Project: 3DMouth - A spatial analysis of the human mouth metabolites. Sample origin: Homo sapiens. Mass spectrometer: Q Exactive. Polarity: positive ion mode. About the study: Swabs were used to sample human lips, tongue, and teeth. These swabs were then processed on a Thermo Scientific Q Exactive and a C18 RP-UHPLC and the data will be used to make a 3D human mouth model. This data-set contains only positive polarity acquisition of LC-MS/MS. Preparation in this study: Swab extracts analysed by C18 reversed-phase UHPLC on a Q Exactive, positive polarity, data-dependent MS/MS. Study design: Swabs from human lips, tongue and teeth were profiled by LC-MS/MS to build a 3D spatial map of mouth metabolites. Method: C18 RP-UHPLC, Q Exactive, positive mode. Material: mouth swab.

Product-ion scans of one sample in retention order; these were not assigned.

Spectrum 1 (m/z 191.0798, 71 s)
m/z 101.0611|13 105.9645|18 111.0444|14 116.9664|43 129.0546|10 133.0647|11 139.9820|67 149.0709|49 149.1094|7 155.0703|11 163.0300|8 167.9769|100 168.9797|11 169.9766|8 173.0810|31 175.0501|17 175.0865|15 191.0815|21

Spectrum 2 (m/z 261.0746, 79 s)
m/z 83.0502|9 84.9612|12 89.0609|3 111.0444|19 112.0486|3 113.0614|4 114.0924|5 116.0542|4 127.0769|3 129.0562|11 149.0248|3 155.0521|3 155.0724|100 156.0755|11 173.0808|33 217.0317|3 217.1100|5 237.9122|12

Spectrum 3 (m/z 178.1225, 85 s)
m/z 88.0231|2 91.0559|13 96.0460|2 108.0825|4 119.0510|44 120.0545|4 120.0827|6 121.0665|2 134.0618|2 137.0729|5 149.0724|1 154.9440|4 155.9773|4 161.0735|3 163.0527|4 172.9551|18 174.9878|14 178.1255|100

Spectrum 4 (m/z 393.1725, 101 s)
m/z 125.9121|2 140.0702|8 149.0235|40 150.0268|22 151.0297|3 155.0720|2 167.0357|2 168.0392|2 206.1152|2 356.3018|2 383.7625|2 393.1725|100

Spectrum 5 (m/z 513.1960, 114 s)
m/z 151.0341|20 173.0186|5 173.0808|3 253.0589|2 257.0499|12 257.0990|13 258.0516|2 259.0751|4 279.0812|100 280.0847|13 385.0969|2

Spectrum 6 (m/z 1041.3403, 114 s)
m/z 279.0810|39 295.0464|34 313.0562|40 335.0385|67 423.0939|33 445.0746|33 463.0851|74 464.0975|15 467.0585|24 485.0773|10 529.1646|13 551.1376|92 552.1434|26 573.1198|100 574.1215|18 701.1678|86 702.1758|29 807.2469|14

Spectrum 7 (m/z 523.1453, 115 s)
m/z 116.9650|2 160.9917|4 163.0298|5 179.0000|26 257.1036|3 271.0259|15 273.0642|19 288.0286|21 289.0362|100 290.0390|16 291.0421|9 291.0793|6 306.0391|5 307.0495|3

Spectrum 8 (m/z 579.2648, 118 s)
m/z 214.0585|23 215.0650|3 301.1267|100 302.1295|17

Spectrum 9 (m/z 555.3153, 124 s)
m/z 145.0736|14 189.0661|5 289.1214|5 289.1519|100 290.1550|17

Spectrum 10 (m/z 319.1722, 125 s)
m/z 303.0945|1 319.1723|100

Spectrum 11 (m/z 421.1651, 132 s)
m/z 123.0928|3 140.0682|100 149.0085|3 155.0726|3

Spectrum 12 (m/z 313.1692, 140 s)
m/z 89.0612|15 103.0757|30 106.0668|6 123.0918|100 124.0773|4 124.0954|9 133.0876|11 139.0866|33 147.1036|5 149.0729|16 151.0886|5 165.0657|8 165.1040|9 165.1152|8 185.1228|9 193.1000|20 202.1074|5 297.1903|9
